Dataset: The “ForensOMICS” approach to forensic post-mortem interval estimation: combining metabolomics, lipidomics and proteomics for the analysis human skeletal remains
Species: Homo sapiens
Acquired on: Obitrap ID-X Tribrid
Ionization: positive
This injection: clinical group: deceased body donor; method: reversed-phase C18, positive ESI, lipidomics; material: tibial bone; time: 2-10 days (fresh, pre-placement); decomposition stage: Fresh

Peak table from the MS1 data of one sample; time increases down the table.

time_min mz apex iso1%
2.78 388.255 1.1e6 -
2.78 709.446 7.5e5 -
2.78 434.346 7.2e5 31
2.79 1009.743 2.9e6 38
2.79 1047.734 1.5e6 72
2.80 540.448 1.4e6 -
2.81 354.337 1.5e6 -
2.81 427.390 9.8e5 45
2.81 358.369 8.4e5 -
2.81 692.546 7.4e5 -
2.81 687.433 7.3e5 -
2.81 728.589 6.6e5 -
2.82 992.745 1.7e6 58
2.82 524.334 7.9e5 -
2.83 548.394 3.5e6 102
2.83 948.719 1.7e6 48
2.83 1036.771 1.6e6 59
2.83 1080.798 1.5e6 -
2.83 1124.824 1.5e6 66
2.83 1168.850 1.3e6 69
2.83 816.641 1.0e6 -
2.83 772.615 9.3e5 -
2.83 793.567 8.5e5 -
2.83 703.541 7.5e5 -
2.83 400.238 7.1e5 -
2.86 496.422 1.3e6 27
2.86 663.481 1.2e6 38
2.86 510.437 7.2e5 -
2.86 665.420 6.7e5 -
2.87 533.719 3.6e6 83
2.87 469.362 2.4e6 70
2.87 430.390 2.2e6 30
2.87 1081.801 1.0e6 -
2.87 378.359 9.5e5 -
2.87 400.379 8.5e5 37
2.87 492.378 7.9e5 -
2.87 686.556 7.8e5 47
2.87 732.547 6.4e5 -
2.88 369.385 1.4e6 23
2.89 519.378 2.0e6 62
2.90 505.351 1.1e6 -
2.90 658.525 6.8e5 -
2.92 876.661 3.3e6 52
2.92 519.043 2.7e6 -
2.92 528.427 1.8e6 42
2.92 500.396 1.4e6 20
2.92 583.076 9.8e5 -
2.92 668.546 8.6e5 -
2.92 761.549 8.3e5 101
2.92 837.601 7.1e5 39
2.92 508.661 6.5e5 -
2.93 452.395 1.3e6 29
2.93 408.369 1.0e6 27
2.93 483.377 9.8e5 18
2.93 504.702 9.4e5 -
2.93 379.333 6.5e5 -
2.94 431.385 3.1e6 31
2.94 385.380 1.6e6 23
2.95 832.635 3.1e6 51
2.96 508.376 7.0e5 -
3.00 628.195 1.0e6 55
3.00 717.524 7.4e5 -
3.01 1168.850 1.5e6 -
3.01 1125.827 1.1e6 -
3.01 1140.819 9.6e5 -
3.01 828.619 9.5e5 -
3.01 1184.845 9.1e5 -
3.01 683.500 8.9e5 -
3.01 1081.801 8.8e5 -
3.01 554.441 7.0e5 -
3.01 656.226 6.8e5 63
3.03 682.999 3.1e6 -
3.03 695.511 7.0e5 -
3.03 493.651 6.5e5 -
3.07 367.333 1.7e6 27
3.08 835.586 2.7e6 99
3.08 858.101 2.5e6 15
3.08 658.511 2.4e6 -
3.08 790.558 2.3e6 -
3.08 799.558 2.2e6 30
3.08 673.499 1.9e6 49
3.08 879.612 1.8e6 72
3.08 992.744 1.8e6 56
3.08 702.537 1.7e6 -
3.08 1080.798 1.7e6 56
3.08 821.571 1.6e6 -
3.08 1036.771 1.6e6 58
3.08 814.575 1.6e6 -
3.08 948.719 1.5e6 53
3.08 904.692 1.5e6 64
3.08 1124.824 1.4e6 -
3.08 860.666 1.4e6 -
3.08 746.563 1.4e6 -
3.08 651.484 1.3e6 73
3.08 866.098 1.2e6 -
3.08 698.520 1.2e6 51
3.08 844.085 1.2e6 51
3.08 816.640 1.1e6 -
3.08 901.626 1.1e6 112
3.08 1008.739 1.1e6 62
